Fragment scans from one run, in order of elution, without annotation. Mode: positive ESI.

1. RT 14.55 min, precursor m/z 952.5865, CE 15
{"mz_values": [78.967, 81.014, 84.081, 94.924, 99.902, 120.081, 129.101, 133.015, 190.979, 717.427, 796.810, 824.491, 824.992, 829.748, 831.594, 846.505, 848.384, 853.458, 862.155, 867.025, 867.392, 869.440, 878.214, 890.212, 893.067, 896.462, 896.491, 912.211, 931.410, 933.732, 935.022, 940.892, 941.102, 942.396, 944.253, 950.354],
 "intensity_values": [61, 53, 60, 55, 58, 64, 71, 66, 56, 55, 53, 64, 92, 52, 52, 67, 67, 53, 100, 72, 57, 59, 65, 55, 67, 53, 52, 59, 53, 52, 91, 71, 55, 59, 63, 69]}

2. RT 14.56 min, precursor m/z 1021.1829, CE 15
{"mz_values": [129.102, 717.427, 824.485, 824.993, 854.847, 890.025, 890.120, 970.626, 988.925, 999.904, 1003.619, 1005.165, 1007.748, 1010.491, 1018.825, 1019.095, 1019.204, 1019.529, 1019.586, 1021.172],
 "intensity_values": [21, 21, 24, 34, 22, 35, 20, 24, 20, 23, 28, 24, 22, 24, 61, 28, 22, 24, 24, 100]}

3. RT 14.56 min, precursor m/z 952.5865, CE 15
{"mz_values": [86.096, 120.080, 129.102, 717.429, 717.928, 774.469, 824.493, 824.991, 825.495, 918.851, 921.830, 926.997, 930.794, 931.300, 933.065, 937.762, 939.431, 940.253, 940.466, 941.919, 942.247, 947.109, 947.704, 949.103, 950.145, 950.859, 952.573, 952.587],
 "intensity_values": [49, 71, 100, 67, 76, 43, 85, 98, 54, 51, 46, 55, 45, 75, 76, 52, 47, 53, 53, 51, 56, 54, 64, 47, 59, 48, 62, 80]}

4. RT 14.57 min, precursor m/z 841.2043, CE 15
{"mz_values": [84.045, 84.081, 86.097, 104.053, 120.081, 129.103, 195.112, 627.372, 631.411, 688.332, 699.057, 699.387, 717.419, 717.928, 799.220, 800.389, 807.430, 813.822, 814.689, 819.873, 824.492, 825.001, 825.429, 830.734, 832.136, 832.995, 835.262, 837.699, 839.144, 839.214, 839.257, 839.485],
 "intensity_values": [35, 98, 62, 36, 73, 100, 28, 36, 32, 41, 32, 30, 78, 47, 31, 35, 33, 33, 40, 36, 71, 44, 62, 30, 38, 47, 36, 36, 49, 35, 51, 29]}

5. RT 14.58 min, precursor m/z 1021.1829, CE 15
{"mz_values": [717.428, 717.928, 890.514, 960.661, 976.213, 987.084, 1004.768, 1005.194, 1005.289, 1008.566, 1012.936, 1014.419, 1015.794, 1018.545, 1018.913, 1019.528, 1019.561, 1019.664, 1021.174],
 "intensity_values": [29, 31, 33, 31, 48, 40, 58, 28, 29, 51, 33, 41, 30, 30, 28, 34, 36, 35, 100]}

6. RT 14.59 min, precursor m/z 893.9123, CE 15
{"mz_values": [61.084, 72.878, 77.965, 77.983, 84.081, 86.020, 86.097, 96.891, 120.080, 129.102, 144.888, 150.860, 216.797, 461.557, 631.408, 717.429, 717.932, 755.109, 769.449, 794.402, 814.054, 816.088, 824.495, 824.986, 825.000, 845.256, 855.805, 856.685, 860.987, 861.691, 871.847, 872.288, 875.216, 875.904, 883.276, 887.226],
 "intensity_values": [37, 65, 62, 36, 52, 34, 68, 45, 36, 100, 46, 54, 36, 36, 37, 65, 40, 55, 43, 57, 69, 37, 53, 34, 42, 47, 46, 59, 36, 46, 64, 61, 57, 50, 57, 38]}

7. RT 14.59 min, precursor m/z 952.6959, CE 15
{"mz_values": [84.081, 86.096, 120.081, 129.102, 174.982, 717.924, 824.995, 882.526, 890.513, 915.092, 923.726, 924.124, 938.635, 939.930, 940.640, 941.507, 941.835, 942.575, 944.758, 946.653, 947.303, 947.906, 948.141, 949.086, 950.434, 950.609, 950.817],
 "intensity_values": [58, 61, 55, 100, 62, 53, 92, 50, 51, 54, 55, 66, 57, 57, 65, 54, 72, 75, 60, 52, 66, 69, 67, 79, 50, 54, 97]}

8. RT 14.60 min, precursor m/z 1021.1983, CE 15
{"mz_values": [129.102, 717.432, 824.495, 824.992, 893.612, 907.922, 951.499, 1004.358, 1006.890, 1008.019, 1014.450, 1016.860, 1016.901, 1018.023, 1018.109, 1018.785, 1019.151, 1019.342, 1019.452, 1021.198],
 "intensity_values": [42, 48, 91, 45, 45, 45, 49, 61, 46, 100, 44, 51, 47, 61, 42, 72, 42, 57, 69, 69]}

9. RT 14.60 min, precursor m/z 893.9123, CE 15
{"mz_values": [84.081, 86.096, 120.081, 129.102, 574.857, 717.428, 717.924, 734.181, 774.468, 824.491, 824.994, 850.023, 852.586, 859.952, 866.854, 869.513, 879.082, 879.189, 885.221, 887.318, 890.024, 890.859, 891.457, 891.529, 891.646, 893.904],
 "intensity_values": [28, 35, 45, 63, 21, 40, 26, 34, 34, 58, 53, 24, 37, 31, 24, 23, 22, 23, 37, 24, 24, 22, 36, 30, 23, 100]}

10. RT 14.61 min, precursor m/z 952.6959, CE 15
{"mz_values": [84.081, 86.097, 120.081, 129.103, 717.431, 717.923, 824.499, 824.985, 884.402, 890.519, 893.255, 908.469, 908.726, 924.138, 930.499, 935.146, 938.613, 941.620, 941.895, 942.022, 942.358, 943.579, 947.289, 947.452, 948.597, 950.360, 950.804, 950.895],
 "intensity_values": [56, 49, 60, 100, 54, 61, 100, 50, 41, 54, 40, 64, 46, 60, 41, 40, 73, 62, 61, 56, 50, 46, 41, 48, 58, 61, 49, 62]}

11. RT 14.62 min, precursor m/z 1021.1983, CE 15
{"mz_values": [129.103, 717.422, 824.496, 825.497, 987.986, 1001.066, 1007.954, 1009.255, 1009.302, 1012.275, 1013.544, 1014.829, 1016.759, 1017.448, 1018.526, 1018.878, 1019.206, 1019.454, 1019.505, 1019.616, 1021.184],
 "intensity_values": [40, 37, 53, 32, 50, 57, 37, 53, 35, 32, 33, 41, 34, 87, 32, 37, 49, 41, 32, 38, 100]}

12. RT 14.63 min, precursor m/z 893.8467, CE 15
{"mz_values": [58.996, 63.045, 84.081, 86.096, 120.080, 126.909, 129.102, 141.177, 145.160, 699.730, 717.430, 717.935, 761.422, 784.849, 810.116, 818.875, 824.490, 824.998, 827.293, 828.051, 830.911, 831.080, 837.852, 843.124, 851.079, 879.182, 882.157, 883.356, 884.254, 887.131, 888.523, 891.115, 892.159, 893.850],
 "intensity_values": [50, 53, 53, 58, 63, 44, 82, 52, 56, 50, 66, 76, 51, 56, 50, 44, 59, 88, 48, 49, 58, 48, 47, 100, 45, 49, 72, 78, 53, 85, 50, 59, 50, 94]}

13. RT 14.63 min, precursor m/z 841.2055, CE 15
{"mz_values": [84.081, 86.097, 104.052, 120.081, 129.103, 136.075, 234.124, 574.867, 631.405, 699.396, 717.421, 717.440, 717.935, 769.967, 773.976, 774.475, 791.716, 814.845, 816.707, 824.490, 825.001, 825.495, 828.436, 829.185, 829.380, 830.418, 830.970, 831.254, 835.253, 837.956, 838.026, 838.569, 839.455, 839.695],
 "intensity_values": [53, 54, 28, 64, 100, 29, 30, 31, 31, 41, 32, 35, 67, 40, 47, 29, 29, 35, 43, 53, 33, 61, 32, 48, 60, 32, 47, 46, 39, 37, 54, 63, 41, 41]}

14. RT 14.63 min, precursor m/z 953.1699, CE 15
{"mz_values": [86.096, 120.081, 129.102, 717.428, 717.924, 824.496, 824.992, 832.962, 843.079, 856.697, 887.892, 890.517, 926.950, 933.189, 933.492, 937.872, 941.028, 941.247, 941.828, 942.023, 945.333, 948.562, 949.268, 949.923, 950.028, 950.153, 950.758, 951.105],
 "intensity_values": [50, 40, 78, 83, 52, 50, 42, 41, 37, 38, 46, 39, 41, 53, 38, 49, 75, 64, 100, 59, 52, 45, 44, 56, 67, 38, 37, 37]}

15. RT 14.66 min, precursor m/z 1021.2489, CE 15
{"mz_values": [129.102, 717.427, 887.082, 889.920, 972.438, 982.058, 983.715, 985.204, 985.333, 986.577, 992.406, 993.742, 994.659, 995.403, 999.569, 1003.439, 1005.106, 1006.761, 1009.109, 1016.151, 1018.517, 1018.588, 1019.043, 1019.248, 1019.447, 1021.247],
 "intensity_values": [25, 36, 50, 29, 30, 35, 23, 24, 24, 30, 43, 25, 24, 24, 28, 24, 34, 34, 24, 23, 30, 25, 41, 25, 26, 100]}

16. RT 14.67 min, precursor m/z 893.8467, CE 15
{"mz_values": [84.081, 86.096, 129.102, 342.124, 631.405, 717.425, 824.497, 837.940, 841.005, 859.813, 860.390, 865.538, 879.166, 880.396, 883.795, 884.040, 885.784, 885.861, 887.578, 889.005, 890.394, 890.460, 890.941, 891.185, 891.616, 891.903, 892.253, 893.838, 893.849],
 "intensity_values": [50, 34, 58, 37, 32, 66, 64, 42, 33, 39, 33, 45, 32, 33, 33, 35, 34, 44, 38, 68, 42, 48, 33, 39, 64, 58, 32, 63, 100]}

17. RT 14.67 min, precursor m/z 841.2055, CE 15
{"mz_values": [84.080, 86.096, 120.081, 129.102, 342.127, 645.793, 684.860, 693.380, 717.433, 717.929, 718.425, 741.832, 768.556, 773.990, 774.475, 792.659, 807.414, 809.340, 814.896, 815.530, 816.618, 818.024, 820.915, 824.491, 824.994, 828.037, 828.402, 830.013, 830.959, 834.725, 837.112, 838.203, 839.257, 839.328, 839.349, 839.556],
 "intensity_values": [44, 61, 51, 81, 40, 40, 46, 36, 65, 56, 37, 39, 32, 45, 47, 34, 46, 40, 62, 52, 38, 37, 48, 50, 72, 44, 50, 39, 45, 100, 41, 63, 42, 75, 36, 34]}

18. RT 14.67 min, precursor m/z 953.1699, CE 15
{"mz_values": [129.102, 717.426, 717.927, 813.479, 824.490, 890.524, 894.576, 904.306, 930.544, 933.196, 941.550, 941.775, 942.098, 942.372, 946.325, 948.692, 949.062, 949.355, 949.958, 950.656, 950.676, 951.055, 951.080, 951.100, 951.427, 951.640],
 "intensity_values": [48, 41, 36, 81, 71, 41, 56, 41, 40, 55, 36, 38, 46, 42, 36, 78, 48, 37, 38, 39, 75, 100, 40, 37, 60, 41]}

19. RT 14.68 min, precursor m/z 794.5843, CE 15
{"mz_values": [84.044, 84.081, 86.096, 120.082, 129.102, 520.041, 574.864, 627.357, 631.406, 631.906, 665.715, 669.130, 693.387, 697.040, 699.052, 714.207, 717.419, 717.434, 717.929, 751.167, 754.738, 756.391, 758.416, 762.173, 763.209, 769.128, 775.874, 777.955, 779.072, 779.470, 781.194, 792.513, 792.669, 792.794, 792.823, 794.581],
 "intensity_values": [33, 85, 65, 69, 100, 32, 38, 34, 67, 32, 31, 32, 38, 36, 60, 36, 40, 46, 47, 37, 34, 45, 45, 58, 36, 38, 33, 42, 50, 37, 95, 39, 77, 39, 76, 97]}

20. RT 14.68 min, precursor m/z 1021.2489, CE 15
{"mz_values": [772.638, 918.320, 929.023, 930.277, 962.778, 977.148, 990.571, 996.702, 1003.910, 1006.945, 1007.435, 1009.024, 1010.245, 1011.132, 1011.783, 1011.813, 1014.742, 1015.035, 1015.380, 1017.432, 1018.370, 1018.395, 1018.805, 1019.293, 1021.244],
 "intensity_values": [15, 17, 20, 14, 14, 16, 22, 16, 14, 17, 15, 16, 16, 20, 14, 19, 21, 14, 14, 26, 14, 15, 16, 17, 100]}

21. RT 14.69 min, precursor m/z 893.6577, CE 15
{"mz_values": [52.065, 89.874, 120.081, 129.102, 272.987, 619.526, 792.468, 794.846, 801.227, 805.051, 811.873, 813.561, 824.493, 824.999, 830.105, 831.519, 838.466, 839.312, 840.478, 841.498, 842.211, 848.124, 850.138, 864.548, 866.363, 868.684, 870.619, 883.209, 885.247, 886.068, 886.578, 886.943, 887.088, 889.582, 890.324, 891.389],
 "intensity_values": [60, 69, 45, 80, 44, 57, 54, 48, 46, 58, 52, 97, 69, 61, 60, 72, 57, 49, 73, 45, 66, 45, 62, 79, 63, 44, 56, 65, 96, 51, 51, 48, 50, 100, 53, 84]}

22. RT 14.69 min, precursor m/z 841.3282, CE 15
{"mz_values": [84.045, 84.081, 86.097, 129.102, 136.076, 479.288, 699.394, 716.976, 717.427, 717.930, 718.429, 721.810, 730.050, 738.371, 744.845, 747.404, 765.198, 788.170, 813.042, 814.664, 817.651, 820.125, 822.721, 822.806, 825.452, 826.338, 827.318, 830.075, 830.441, 834.912, 836.714, 837.345, 838.175, 838.256, 839.273, 839.739],
 "intensity_values": [39, 91, 47, 95, 37, 33, 59, 34, 100, 34, 37, 38, 36, 59, 86, 35, 63, 52, 51, 52, 34, 39, 35, 59, 49, 37, 51, 46, 35, 62, 35, 43, 56, 72, 62, 82]}

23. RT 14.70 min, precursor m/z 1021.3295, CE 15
{"mz_values": [819.058, 919.244, 943.207, 978.819, 981.222, 995.294, 996.759, 1000.875, 1001.847, 1006.741, 1007.880, 1011.841, 1011.911, 1012.015, 1013.113, 1014.046, 1018.235, 1018.302, 1019.127, 1019.245],
 "intensity_values": [80, 56, 68, 56, 60, 61, 54, 57, 69, 57, 83, 65, 76, 66, 74, 92, 54, 100, 63, 66]}

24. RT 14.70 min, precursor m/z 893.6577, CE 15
{"mz_values": [86.097, 87.055, 120.081, 129.102, 574.861, 693.368, 705.038, 717.431, 744.186, 790.771, 808.828, 824.493, 825.000, 831.296, 832.765, 841.696, 846.379, 848.853, 851.308, 857.943, 862.950, 865.056, 869.579, 870.451, 871.637, 871.831, 882.436, 883.501, 886.884, 891.770, 891.976, 892.065, 893.650],
 "intensity_values": [67, 45, 74, 89, 45, 44, 57, 49, 60, 63, 100, 52, 50, 90, 55, 50, 43, 75, 54, 43, 73, 64, 45, 42, 47, 42, 46, 42, 53, 75, 45, 47, 67]}

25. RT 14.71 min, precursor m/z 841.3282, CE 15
{"mz_values": [84.081, 120.081, 129.103, 615.618, 631.902, 693.384, 699.390, 717.427, 721.775, 729.399, 736.410, 766.834, 774.468, 790.111, 800.143, 806.858, 818.030, 822.048, 823.340, 824.483, 824.994, 826.784, 826.956, 828.421, 828.659, 830.032, 830.510, 830.813, 831.676, 832.628, 833.062, 834.667, 839.203, 841.320],
 "intensity_values": [67, 45, 80, 34, 49, 48, 56, 81, 37, 34, 31, 33, 33, 57, 33, 65, 40, 32, 38, 80, 68, 34, 56, 43, 37, 48, 32, 44, 34, 38, 100, 58, 38, 94]}

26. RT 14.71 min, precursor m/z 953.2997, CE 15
{"mz_values": [717.435, 717.936, 882.234, 894.088, 922.099, 924.531, 930.514, 933.303, 936.296, 937.340, 937.583, 937.745, 940.137, 942.025, 942.101, 942.291, 944.711, 944.808, 944.889, 946.866, 948.875, 949.092, 949.959, 950.824, 953.299],
 "intensity_values": [38, 41, 30, 39, 28, 43, 38, 29, 33, 33, 34, 28, 45, 46, 34, 34, 58, 41, 80, 32, 36, 30, 46, 53, 100]}

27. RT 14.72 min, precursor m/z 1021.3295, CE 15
{"mz_values": [696.528, 951.522, 954.239, 956.847, 974.081, 977.355, 991.526, 996.155, 998.430, 1004.920, 1006.262, 1008.084, 1009.408, 1009.604, 1010.312, 1013.103, 1013.298, 1014.539, 1016.073, 1016.867, 1017.006, 1017.724, 1017.790, 1018.414, 1018.569, 1018.698, 1018.988, 1019.208, 1019.552, 1019.775, 1021.331],
 "intensity_values": [24, 26, 26, 22, 21, 20, 22, 25, 36, 21, 21, 26, 28, 22, 32, 34, 21, 33, 24, 31, 28, 20, 24, 21, 25, 29, 21, 25, 37, 45, 100]}

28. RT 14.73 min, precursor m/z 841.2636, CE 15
{"mz_values": [84.081, 107.042, 120.080, 129.102, 655.352, 746.028, 756.623, 758.117, 764.304, 774.468, 776.683, 793.967, 798.026, 798.951, 800.000, 804.178, 807.981, 809.434, 816.430, 818.238, 820.451, 821.741, 823.120, 823.245, 824.424, 825.721, 826.530, 831.076, 835.199, 836.600, 838.084, 838.807, 839.156, 839.315, 839.497, 841.265],
 "intensity_values": [49, 35, 61, 59, 42, 40, 43, 35, 29, 30, 33, 30, 31, 29, 45, 35, 31, 36, 55, 49, 40, 100, 29, 41, 51, 34, 31, 63, 40, 46, 39, 43, 49, 43, 76, 79]}

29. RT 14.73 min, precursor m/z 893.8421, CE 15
{"mz_values": [120.080, 129.102, 631.405, 822.428, 824.498, 825.503, 860.688, 869.461, 869.653, 872.322, 873.258, 874.894, 874.985, 876.763, 878.803, 881.961, 882.388, 883.185, 886.632, 887.054, 887.883, 888.306, 888.578, 890.121, 891.679, 891.708, 891.783, 891.914],
 "intensity_values": [54, 46, 81, 58, 47, 38, 52, 38, 46, 62, 41, 39, 76, 58, 63, 38, 71, 59, 67, 41, 59, 38, 42, 54, 100, 70, 77, 73]}

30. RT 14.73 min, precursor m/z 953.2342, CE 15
{"mz_values": [129.102, 342.127, 562.118, 744.419, 747.477, 820.618, 824.997, 850.381, 873.168, 879.089, 884.901, 897.209, 901.595, 926.754, 927.556, 932.708, 936.851, 940.159, 943.225, 948.252, 948.797, 949.612, 949.751, 950.943, 951.077, 951.299, 951.683, 953.239],
 "intensity_values": [34, 34, 35, 100, 91, 43, 49, 38, 54, 43, 35, 38, 40, 34, 47, 43, 70, 43, 36, 47, 44, 43, 69, 68, 42, 55, 52, 39]}

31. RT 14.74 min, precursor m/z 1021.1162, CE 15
{"mz_values": [84.080, 125.080, 221.040, 319.681, 813.842, 819.731, 824.492, 825.001, 825.500, 843.478, 884.177, 925.655, 947.279, 958.590, 973.495, 984.094, 986.693, 994.185, 994.845, 1007.196, 1009.382, 1012.794, 1013.813, 1014.394, 1014.495, 1015.359, 1015.571, 1016.916, 1017.013, 1017.690, 1018.944, 1019.541],
 "intensity_values": [50, 41, 84, 59, 43, 47, 49, 64, 42, 80, 45, 44, 43, 69, 47, 44, 75, 77, 62, 45, 99, 42, 49, 44, 100, 41, 91, 42, 56, 50, 54, 68]}

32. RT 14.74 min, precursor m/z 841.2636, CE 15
{"mz_values": [84.044, 120.080, 129.099, 136.074, 378.979, 630.133, 637.784, 665.722, 682.161, 739.759, 751.357, 751.992, 763.127, 776.781, 785.828, 796.495, 805.417, 812.207, 816.724, 816.986, 818.787, 819.475, 824.994, 825.503, 827.884, 828.388, 828.459, 828.700, 832.020, 832.784, 836.042, 837.237, 838.776, 838.856, 839.314, 839.678],
 "intensity_values": [26, 42, 38, 40, 26, 43, 38, 36, 35, 43, 28, 63, 31, 32, 31, 33, 32, 28, 49, 29, 47, 31, 50, 34, 27, 60, 27, 32, 70, 42, 33, 100, 62, 84, 58, 45]}

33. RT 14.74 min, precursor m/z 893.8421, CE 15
{"mz_values": [84.081, 254.016, 714.526, 717.431, 754.290, 756.672, 774.473, 777.266, 799.646, 814.138, 826.255, 826.867, 827.679, 834.184, 836.590, 842.266, 843.768, 853.076, 853.114, 856.103, 861.477, 870.456, 874.377, 878.318, 880.958, 886.132, 887.665, 890.492, 891.523, 891.751, 891.779, 892.090, 892.195, 892.257],
 "intensity_values": [42, 43, 38, 34, 30, 53, 58, 42, 40, 36, 51, 36, 76, 64, 33, 29, 33, 50, 34, 33, 38, 50, 29, 34, 50, 35, 57, 100, 59, 31, 91, 29, 36, 32]}

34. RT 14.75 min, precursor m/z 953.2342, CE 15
{"mz_values": [129.101, 635.751, 799.852, 824.996, 839.704, 872.434, 873.286, 885.958, 900.754, 900.813, 904.339, 910.401, 918.393, 923.533, 925.617, 929.917, 931.241, 931.580, 936.667, 936.925, 940.824, 940.950, 941.675, 941.882, 942.311, 942.500, 945.306, 947.834, 949.769, 950.158, 950.225, 950.413, 950.929],
 "intensity_values": [57, 60, 47, 50, 52, 49, 47, 89, 50, 54, 74, 50, 49, 59, 63, 53, 100, 63, 50, 60, 52, 45, 48, 73, 72, 60, 67, 55, 50, 68, 49, 64, 72]}

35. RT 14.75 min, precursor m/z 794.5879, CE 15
{"mz_values": [84.081, 86.097, 120.080, 129.102, 235.947, 524.548, 611.366, 611.650, 622.357, 654.914, 658.684, 660.883, 676.021, 684.909, 693.371, 699.385, 699.723, 702.160, 716.175, 717.935, 719.364, 723.635, 737.399, 743.109, 756.485, 756.532, 764.089, 768.176, 769.364, 775.399, 775.775, 776.855, 783.711, 788.491, 789.247, 789.553],
 "intensity_values": [71, 33, 33, 60, 54, 31, 37, 33, 38, 56, 42, 44, 35, 52, 30, 32, 44, 37, 35, 46, 35, 45, 37, 36, 40, 32, 32, 38, 47, 30, 53, 100, 44, 32, 44, 42]}

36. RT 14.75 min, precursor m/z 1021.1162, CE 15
{"mz_values": [485.964, 585.004, 656.961, 794.374, 807.872, 850.265, 852.424, 861.294, 867.122, 869.743, 871.854, 884.982, 895.684, 904.298, 938.378, 957.596, 967.639, 969.102, 972.534, 979.921, 982.167, 984.587, 985.602, 986.077, 989.292, 998.751, 999.726, 1009.027, 1011.013, 1015.947, 1016.658, 1018.067, 1018.988, 1019.503],
 "intensity_values": [46, 36, 53, 42, 59, 34, 36, 48, 67, 100, 45, 31, 60, 44, 32, 38, 69, 36, 55, 43, 59, 42, 41, 66, 63, 35, 45, 56, 43, 81, 81, 68, 100, 52]}

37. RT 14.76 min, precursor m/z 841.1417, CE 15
{"mz_values": [53.045, 64.919, 129.101, 147.937, 446.294, 715.523, 717.424, 738.084, 738.713, 747.151, 753.760, 757.122, 773.444, 778.964, 783.915, 790.543, 799.414, 802.581, 803.605, 803.691, 808.920, 812.654, 815.732, 816.397, 819.493, 821.710, 821.746, 825.966, 826.221, 829.568, 833.157, 835.488, 836.073, 836.448, 837.934, 838.500],
 "intensity_values": [26, 23, 39, 31, 31, 44, 28, 35, 26, 28, 44, 32, 64, 23, 32, 28, 25, 24, 47, 22, 35, 23, 40, 24, 100, 26, 22, 33, 21, 41, 51, 37, 24, 22, 22, 22]}

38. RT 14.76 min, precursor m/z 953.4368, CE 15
{"mz_values": [101.073, 129.101, 182.124, 287.198, 317.765, 717.430, 829.421, 885.984, 903.066, 905.770, 922.378, 925.438, 926.005, 928.474, 928.508, 929.557, 931.561, 932.758, 938.661, 938.779, 940.501, 940.981, 941.025, 941.620, 942.211, 942.296, 942.775, 945.717, 946.736, 948.828, 949.235, 949.698, 950.702, 951.020, 951.648, 953.431],
 "intensity_values": [38, 30, 33, 40, 54, 36, 54, 27, 31, 32, 61, 37, 53, 37, 35, 38, 38, 49, 82, 38, 35, 27, 100, 27, 29, 34, 37, 44, 65, 54, 29, 44, 38, 39, 57, 70]}

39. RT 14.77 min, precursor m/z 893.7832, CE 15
{"mz_values": [187.013, 198.087, 318.255, 650.157, 699.732, 718.432, 786.234, 796.008, 814.264, 828.602, 829.434, 833.756, 837.742, 844.806, 852.231, 856.071, 858.929, 867.227, 870.649, 871.164, 871.187, 876.152, 876.933, 878.538, 881.897, 882.092, 884.716, 885.991, 889.585, 889.701, 891.712, 891.845, 891.879, 892.017, 892.044, 892.273],
 "intensity_values": [86, 37, 47, 40, 32, 51, 85, 38, 50, 100, 32, 60, 44, 56, 60, 97, 46, 47, 46, 63, 45, 42, 41, 71, 41, 72, 47, 96, 39, 62, 56, 41, 71, 36, 41, 35]}

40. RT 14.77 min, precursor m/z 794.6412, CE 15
{"mz_values": [84.082, 86.096, 129.102, 136.075, 181.063, 199.058, 343.132, 361.382, 438.275, 548.609, 560.787, 574.862, 598.991, 619.267, 631.902, 665.372, 669.936, 675.135, 683.616, 699.060, 704.316, 711.486, 712.988, 717.434, 723.150, 745.340, 751.744, 756.650, 759.039, 767.434, 772.256, 773.982, 776.179, 791.219, 791.262, 792.297],
 "intensity_values": [31, 33, 88, 32, 39, 100, 29, 71, 42, 57, 30, 34, 29, 36, 35, 34, 54, 46, 34, 97, 57, 94, 33, 45, 32, 36, 34, 36, 47, 30, 36, 60, 39, 40, 73, 34]}

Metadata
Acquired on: Waters SYNAPT G2-S
